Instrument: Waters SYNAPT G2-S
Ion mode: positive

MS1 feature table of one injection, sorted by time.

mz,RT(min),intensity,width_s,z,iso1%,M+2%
332.134,1.53,4.4e3,3,-,-,-
296.161,1.53,3.7e3,5,-,-,-
474.173,1.53,3.6e3,6,-,-,-
282.181,1.53,2.8e3,4,-,-,-
193.098,1.53,2.4e3,4,-,-,-
207.113,1.53,2.3e3,20,-,-,-
295.128,1.53,2.1e3,12,-,-,-
165.102,1.53,2.0e3,4,-,-,-
153.055,1.53,2.0e3,7,-,-,-
238.108,1.53,1.9e3,14,-,-,-
107.050,1.53,1.9e3,8,-,-,-
320.160,1.53,1.4e3,6,-,-,-
242.150,1.53,1.0e3,5,-,-,-
151.087,1.55,6.3e3,6,-,-,-
364.139,1.55,3.4e3,3,-,-,-
136.040,1.55,2.7e3,4,-,-,-
327.068,1.55,2.7e3,4,-,-,-
139.087,1.55,1.8e3,7,-,-,-
292.084,1.55,1.7e3,3,-,-,-
101.060,1.55,1.6e3,9,-,-,-
166.050,1.55,1.2e3,6,-,-,-
179.082,1.57,5.8e3,5,-,-,-
315.155,1.57,4.0e3,4,-,-,-
292.165,1.57,3.3e3,3,-,-,-
152.107,1.57,3.1e3,3,-,-,-
154.097,1.57,2.8e3,5,-,-,-
114.066,1.57,2.0e3,26,-,-,-
218.047,1.57,1.6e3,5,-,-,-
266.101,1.57,1.4e3,4,-,-,-
233.092,1.57,8.3e2,12,-,-,-
245.150,1.59,5.7e3,3,-,-,-
241.070,1.59,3.3e3,4,-,-,-
224.128,1.59,2.8e3,7,-,-,-
269.112,1.59,1.3e3,4,-,-,-
155.107,1.59,1.2e3,4,-,-,-
109.065,1.59,6.4e2,4,-,-,-
240.134,1.60,4.1e3,7,-,-,-
174.058,1.60,3.7e3,7,-,-,-
186.113,1.60,3.2e3,7,-,-,-
208.060,1.60,3.0e3,4,-,-,-
277.154,1.60,3.0e3,8,-,-,-
295.165,1.60,2.5e3,14,-,-,-
177.055,1.60,2.4e3,7,-,-,-
164.107,1.60,1.7e3,3,-,-,-
339.157,1.60,1.6e3,7,-,-,-
383.152,1.62,6.2e3,6,-,-,-
261.145,1.62,5.2e3,7,-,-,-
237.123,1.62,2.9e3,12,-,-,-
164.038,1.62,2.5e3,7,-,-,-
223.144,1.62,2.1e3,7,-,-,-
266.139,1.62,1.7e3,5,-,-,-
163.040,1.65,3.6e3,6,-,-,-
277.118,1.65,2.0e3,11,-,-,-
221.128,1.65,1.5e3,9,-,-,-
253.155,1.67,5.7e3,5,-,-,-
127.039,1.67,4.6e3,9,-,-,-
155.070,1.67,4.5e3,6,-,-,-
247.107,1.67,4.4e3,5,-,-,-
178.087,1.67,4.3e3,6,-,-,-
219.115,1.67,3.6e3,6,-,-,-
123.044,1.67,2.9e3,9,-,-,-
263.103,1.67,1.9e3,8,-,-,-
152.071,1.68,4.6e3,8,-,-,-
151.076,1.68,1.2e3,16,-,-,-
244.154,1.70,6.2e3,7,-,-,-
623.124,1.70,3.0e3,8,-,-,-
401.238,1.72,3.4e3,3,-,-,-
208.060,1.73,4.3e3,4,-,-,-
241.106,1.73,2.3e3,13,-,-,-
121.065,1.75,3.3e3,10,-,-,-
325.088,1.75,2.1e3,7,-,-,-
146.061,1.77,5.3e3,4,-,-,-
202.107,1.77,3.8e3,3,-,-,-
107.049,1.77,3.1e3,5,-,-,-
250.109,1.77,2.1e3,5,-,-,-
149.060,1.77,2.0e3,8,-,-,-
123.081,1.77,1.4e3,10,-,-,-
186.113,1.77,8.6e2,6,-,-,-
283.165,1.79,5.2e3,4,-,-,-
130.050,1.79,4.6e3,5,-,-,-
156.102,1.79,4.4e3,4,-,-,-
186.057,1.79,3.2e3,5,-,-,-
445.263,1.79,2.5e3,4,-,-,-
128.107,1.79,2.1e3,6,-,-,-
200.129,1.79,1.1e3,7,-,-,-
254.102,1.80,5.5e3,4,-,-,-
205.097,1.80,3.8e3,6,-,-,-
180.102,1.80,3.7e3,5,-,-,-
283.129,1.80,3.7e3,9,-,-,-
178.087,1.80,3.2e3,5,-,-,-
255.135,1.80,1.5e3,6,-,-,-
138.055,1.80,1.0e3,6,-,-,-
192.103,1.82,4.6e3,4,-,-,-
427.135,1.82,4.2e3,3,-,-,-
246.170,1.82,3.2e3,5,-,-,-
131.086,1.82,3.0e3,6,-,-,-
152.107,1.82,1.9e3,6,-,-,-
265.154,1.82,1.8e3,15,-,-,-
153.091,1.82,1.2e3,7,-,-,-
204.102,1.82,1.2e3,9,-,-,-
264.142,1.84,5.2e3,13,-,-,-
158.060,1.84,4.5e3,3,-,-,-
316.211,1.84,4.1e3,3,-,-,-
242.139,1.84,2.3e3,4,-,-,-
267.121,1.84,1.3e3,6,-,-,-
117.072,1.84,1.2e3,13,-,-,-
166.123,1.85,6.1e3,5,-,-,-
565.155,1.85,4.4e3,4,-,-,-
158.080,1.85,2.2e3,7,-,-,-
135.081,1.85,2.1e3,9,-,-,-
168.102,1.85,1.8e3,5,-,-,-
193.086,1.85,7.7e2,8,-,-,-
330.191,1.87,4.7e3,4,-,-,-
181.086,1.87,4.6e3,5,-,-,-
163.076,1.87,2.7e3,6,-,-,-
180.066,1.89,5.0e3,4,-,-,-
261.090,1.89,4.8e3,4,-,-,-
207.138,1.89,4.7e3,7,-,-,-
231.113,1.89,3.7e3,10,-,-,-
109.102,1.92,6.3e3,4,-,-,-
151.112,1.92,4.3e3,5,-,-,-
143.072,1.92,2.9e3,10,-,-,-
331.132,1.92,2.8e3,4,-,-,-
158.097,1.93,5.4e3,5,-,-,-
176.107,1.93,4.2e3,6,-,-,-
162.092,1.93,4.2e3,5,-,-,-
128.071,1.93,3.9e3,5,-,-,-
148.076,1.93,3.3e3,6,-,-,-
122.060,1.93,3.0e3,8,-,-,-
220.098,1.93,2.3e3,5,-,-,-
132.081,1.93,2.0e3,6,-,-,-
346.198,1.93,1.8e3,7,-,-,-
176.071,1.93,1.7e3,14,-,-,-
131.086,1.95,2.5e3,4,-,-,-
245.186,1.95,2.3e3,8,-,-,-
191.143,1.95,1.9e3,8,-,-,-
173.133,1.95,1.7e3,4,-,-,-
425.179,1.95,1.4e3,6,-,-,-
287.055,1.97,2.9e3,4,-,-,-
253.118,1.97,2.0e3,3,-,-,-
275.104,1.97,1.7e3,4,-,-,-
136.076,1.99,3.9e3,3,-,-,-
179.107,1.99,3.8e3,4,-,-,-
125.097,1.99,1.8e3,11,-,-,-
159.092,1.99,1.6e3,5,-,-,-
211.108,1.99,1.5e3,12,-,-,-
201.126,1.99,8.0e2,31,-,-,-
207.065,2.00,2.6e3,6,-,-,-
177.102,2.00,1.5e3,8,-,-,-
170.060,2.00,7.9e2,6,-,-,-
151.112,2.02,5.2e3,4,-,-,-
192.066,2.02,4.2e3,4,-,-,-
342.191,2.02,2.4e3,6,-,-,-
195.077,2.02,2.1e3,4,-,-,-
196.097,2.04,3.4e3,7,-,-,-
236.091,2.04,2.5e3,5,-,-,-
206.081,2.04,1.3e3,7,-,-,-
262.109,2.04,9.3e2,11,-,-,-
266.140,2.04,9.0e2,8,-,-,-
360.191,2.04,8.5e2,7,-,-,-
192.102,2.05,3.2e3,4,-,-,-
118.065,2.05,3.2e3,5,-,-,-
237.123,2.05,3.2e3,4,-,-,-
144.044,2.05,3.0e3,6,-,-,-
353.084,2.05,2.6e3,6,-,-,-
137.096,2.05,2.0e3,6,-,-,-
302.196,2.05,1.1e3,17,-,-,-
242.139,2.07,3.6e3,4,-,-,-
267.121,2.07,3.2e3,7,-,-,-
153.091,2.07,1.2e3,9,-,-,-
175.149,2.07,9.2e2,8,-,-,-
128.050,2.09,5.4e3,4,-,-,-
193.086,2.09,2.1e3,6,-,-,-
123.044,2.09,1.7e3,4,-,-,-
266.102,2.09,1.2e3,6,-,-,-
269.137,2.09,8.1e2,11,-,-,-
191.107,2.11,5.4e3,5,-,-,-
329.153,2.11,4.3e3,5,-,-,-
154.123,2.11,4.2e3,7,-,-,-
249.111,2.11,3.8e3,5,-,-,-
120.081,2.11,3.4e3,4,-,-,-
167.107,2.11,3.3e3,4,-,-,-
227.128,2.11,3.3e3,4,-,-,-
135.117,2.11,1.7e3,13,-,-,-
240.123,2.11,1.4e3,7,-,-,-
148.112,2.11,1.2e3,6,-,-,-
177.091,2.11,1.2e3,16,-,-,-
190.086,2.11,1.1e3,14,-,-,-
167.071,2.11,7.8e2,12,-,-,-
301.070,2.11,6.3e2,5,-,-,-
331.136,2.12,6.0e3,3,-,-,-
163.112,2.12,3.8e3,6,-,-,-
162.091,2.12,3.7e3,4,-,-,-
197.117,2.12,2.6e3,4,-,-,-
107.086,2.12,2.0e3,16,-,-,-
121.102,2.12,1.9e3,13,-,-,-
145.102,2.12,1.6e3,11,-,-,-
189.091,2.12,1.4e3,6,-,-,-
225.160,2.14,5.2e3,8,-,-,-
168.102,2.14,2.4e3,3,-,-,-
209.154,2.14,1.9e3,8,-,-,-
161.096,2.14,1.2e3,26,-,-,-
127.039,2.14,6.9e2,10,-,-,-
211.144,2.16,4.8e3,5,-,-,-
234.149,2.16,3.5e3,4,-,-,-
279.170,2.16,3.1e3,7,-,-,-
309.130,2.16,1.2e3,9,-,-,-
237.149,2.16,1.0e3,9,-,-,-
247.132,2.16,5.7e2,7,-,-,-
147.080,2.19,2.0e3,10,-,-,-
165.128,2.19,1.8e3,12,-,-,-
159.117,2.19,8.7e2,38,-,-,-
291.100,2.20,2.6e3,3,-,-,-
245.095,2.20,2.6e3,3,-,-,-
423.163,2.20,9.2e2,9,-,-,-
265.105,2.20,9.2e2,20,-,-,-
225.148,2.20,8.0e2,5,-,-,-
194.190,2.22,5.5e3,3,-,-,-
279.133,2.22,5.4e3,5,-,-,-
165.091,2.22,5.4e3,4,-,-,-
252.121,2.22,4.9e3,6,-,-,-
238.144,2.22,3.1e3,6,-,-,-
134.097,2.22,3.0e3,3,-,-,-
251.139,2.22,2.9e3,4,-,-,-
123.081,2.22,2.1e3,7,-,-,-
355.172,2.22,1.7e3,5,-,-,-
155.107,2.22,1.3e3,7,-,-,-
209.128,2.22,1.2e3,7,-,-,-
171.101,2.22,1.1e3,8,-,-,-
205.122,2.22,1.1e3,37,-,-,-
223.133,2.22,1.1e3,16,-,-,-
211.096,2.22,7.0e2,8,-,-,-
133.101,2.24,5.2e3,4,-,-,-
193.123,2.24,4.6e3,5,-,-,-
160.076,2.24,3.7e3,3,-,-,-
211.133,2.24,3.3e3,4,-,-,-
151.112,2.24,2.9e3,4,-,-,-
152.107,2.24,2.1e3,5,-,-,-
463.254,2.24,2.0e3,17,-,-,-
175.112,2.24,1.8e3,5,-,-,-
147.117,2.24,1.8e3,8,-,-,-
119.086,2.24,1.5e3,18,-,-,-
181.050,2.24,1.3e3,7,-,-,-
387.126,2.24,1.0e3,7,-,-,-
221.154,2.24,9.9e2,35,-,-,-
287.055,2.24,8.6e2,9,-,-,-
137.060,2.24,7.8e2,14,-,-,-
132.082,2.24,6.4e2,5,-,-,-
373.148,2.25,2.9e3,4,-,-,-
223.095,2.25,2.5e3,6,-,-,-
297.167,2.25,2.3e3,4,-,-,-
316.122,2.25,1.4e3,8,-,-,-
204.102,2.25,8.5e2,6,-,-,-
594.303,2.25,5.5e2,11,-,-,-
344.206,2.27,2.8e3,4,-,-,-
164.038,2.27,2.4e3,5,-,-,-
197.117,2.27,2.3e3,4,-,-,-
153.090,2.27,2.2e3,5,-,-,-
184.097,2.27,1.9e3,11,-,-,-
263.089,2.27,1.1e3,10,-,-,-
266.139,2.29,6.0e3,4,-,-,-
274.107,2.29,1.5e3,6,-,-,-
306.132,2.29,1.5e3,3,-,-,-
327.202,2.31,5.8e3,5,-,-,-
360.147,2.31,4.8e3,4,1,20,-
239.125,2.31,3.6e3,4,-,-,-
181.122,2.31,2.6e3,6,-,-,-
357.152,2.31,2.6e3,6,-,-,-
249.111,2.31,2.3e3,4,-,-,-
151.076,2.31,1.7e3,6,-,-,-
342.138,2.32,1.9e3,4,-,-,-
463.087,2.32,1.1e3,6,-,-,-
167.071,2.32,1.1e3,4,-,-,-
147.044,2.32,6.1e2,15,-,-,-
123.044,2.34,5.0e3,4,-,-,-
251.128,2.34,3.1e3,4,-,-,-
328.211,2.34,2.5e3,4,-,-,-
975.204,2.34,2.1e3,5,-,-,-
282.131,2.34,1.9e3,5,-,-,-
285.076,2.34,1.4e3,10,-,-,-
242.138,2.34,1.0e3,5,-,-,-
554.223,2.36,4.0e3,3,-,-,-
162.091,2.36,3.3e3,3,-,-,-
293.148,2.36,2.3e3,8,-,-,-
207.102,2.36,1.2e3,12,-,-,-
166.086,2.36,1.2e3,12,-,-,-
238.108,2.36,1.0e3,7,-,-,-
311.145,2.36,8.6e2,25,-,-,-
263.164,2.36,8.2e2,6,-,-,-
255.065,2.37,6.0e3,3,-,-,-
299.127,2.37,2.2e3,3,-,-,-
209.154,2.37,1.1e3,12,-,-,-
211.169,2.37,1.0e3,8,-,-,-
229.119,2.37,8.0e2,5,-,-,-
162.055,2.37,7.5e2,8,-,-,-
275.100,2.39,2.2e3,4,-,-,-
225.124,2.39,1.4e3,5,-,-,-
441.173,2.39,7.7e2,6,-,-,-
180.138,2.41,6.4e3,6,-,-,-
109.101,2.41,5.2e3,7,-,-,-
151.112,2.41,3.5e3,5,-,-,-
123.117,2.41,3.0e3,5,-,-,-
170.082,2.41,2.7e3,5,-,-,-
425.177,2.41,1.7e3,9,-,-,-
178.122,2.41,9.2e2,5,-,-,-
120.081,2.41,9.0e2,8,-,-,-
337.161,2.41,8.0e2,9,-,-,-
423.165,2.41,4.3e2,11,-,-,-
133.102,2.43,3.0e3,8,-,-,-
427.192,2.43,2.7e3,7,-,-,-
207.065,2.43,2.6e3,5,-,-,-
348.183,2.43,2.3e3,5,-,-,-
233.154,2.43,1.7e3,7,-,-,-
193.159,2.43,8.4e2,16,-,-,-
177.128,2.45,1.5e3,6,-,-,-
442.171,2.45,9.9e2,6,-,-,-
179.070,2.45,6.7e2,5,-,-,-
224.128,2.47,5.4e3,5,-,-,-
149.096,2.47,4.9e3,9,-,-,-
426.175,2.47,4.2e3,3,-,-,-
264.120,2.47,3.7e3,6,-,-,-
304.121,2.47,1.3e3,4,-,-,-
1005.218,2.49,2.7e3,3,-,-,-
209.117,2.49,1.3e3,14,-,-,-
408.163,2.49,1.3e3,4,-,-,-
355.172,2.49,8.2e2,9,-,-,-
369.151,2.51,3.2e3,3,-,-,-
178.086,2.51,2.8e3,11,-,-,-
150.092,2.51,2.3e3,12,-,-,-
132.081,2.51,1.2e3,11,-,-,-
241.105,2.51,9.2e2,8,-,-,-
151.076,2.51,3.7e2,7,-,-,-
535.108,2.52,4.0e3,4,-,-,-
181.086,2.52,3.3e3,6,-,-,-
223.096,2.52,2.9e3,4,-,-,-
1035.224,2.52,2.4e3,4,-,-,-
243.120,2.52,4.2e2,6,-,-,-
196.095,2.54,5.0e3,4,-,-,-
148.040,2.54,3.2e3,5,-,-,-
157.122,2.54,2.4e3,3,-,-,-
156.066,2.54,2.2e3,4,-,-,-
212.059,2.54,1.7e3,4,-,-,-
166.123,2.54,1.6e3,4,-,-,-
155.107,2.54,7.7e2,8,-,-,-
323.195,2.54,6.3e2,5,-,-,-
325.173,2.54,5.9e2,7,-,-,-
259.096,2.56,5.6e3,4,-,-,-
242.139,2.56,4.1e3,4,-,-,-
385.147,2.56,3.1e3,7,-,-,-
149.060,2.56,2.1e3,4,-,-,-
192.102,2.56,1.9e3,5,-,-,-
435.128,2.56,1.8e3,4,-,-,-
139.112,2.56,1.5e3,4,-,-,-
307.164,2.56,1.4e3,5,-,-,-
183.102,2.56,1.3e3,12,-,-,-
201.113,2.56,1.2e3,8,-,-,-
372.238,2.56,9.8e2,4,-,-,-
137.060,2.56,5.4e2,26,-,-,-
214.144,2.57,1.8e3,5,-,-,-
224.128,2.57,1.6e3,4,-,-,-
191.070,2.59,2.9e3,3,-,-,-
180.138,2.59,2.1e3,4,-,-,-
225.110,2.59,1.4e3,4,-,-,-
265.154,2.59,1.1e3,9,-,-,-
170.081,2.59,8.9e2,6,-,-,-
194.118,2.59,7.5e2,9,-,-,-
174.091,2.61,4.7e3,4,-,-,-
286.109,2.61,1.1e3,4,-,-,-
246.114,2.61,1.1e3,6,-,-,-
233.092,2.63,6.0e3,3,-,-,-
186.091,2.63,3.1e3,3,-,-,-
130.050,2.63,1.4e3,4,-,-,-
292.156,2.63,7.6e2,5,-,-,-
229.121,2.63,7.5e2,10,-,-,-
261.148,2.63,5.3e2,20,-,-,-
265.143,2.63,4.8e2,16,-,-,-
187.112,2.63,4.2e2,11,-,-,-
188.071,2.64,5.1e3,4,-,-,-
371.131,2.64,4.0e3,3,-,-,-
207.065,2.64,3.6e3,4,-,-,-
160.076,2.64,3.1e3,4,-,-,-
644.181,2.64,2.3e3,3,-,-,-
118.065,2.64,2.3e3,5,-,-,-
451.123,2.64,2.2e3,3,-,-,-
275.091,2.64,2.0e3,3,-,-,-
146.060,2.64,1.6e3,3,-,-,-
251.128,2.64,1.4e3,9,-,-,-
617.234,2.64,1.4e3,4,-,-,-
649.134,2.64,1.3e3,3,-,-,-
175.039,2.64,1.2e3,6,-,-,-
253.143,2.64,1.1e3,7,-,-,-
181.050,2.64,9.0e2,9,-,-,-
363.218,2.64,7.6e2,4,-,-,-
360.148,2.64,4.9e2,9,-,-,-
266.137,2.66,6.1e3,6,-,-,-
123.117,2.66,3.8e3,5,-,-,-
244.155,2.66,3.8e3,4,1,15,-
169.122,2.66,2.4e3,4,-,-,-
235.133,2.66,2.3e3,4,-,-,-
491.804,2.66,1.6e3,4,-,-,-
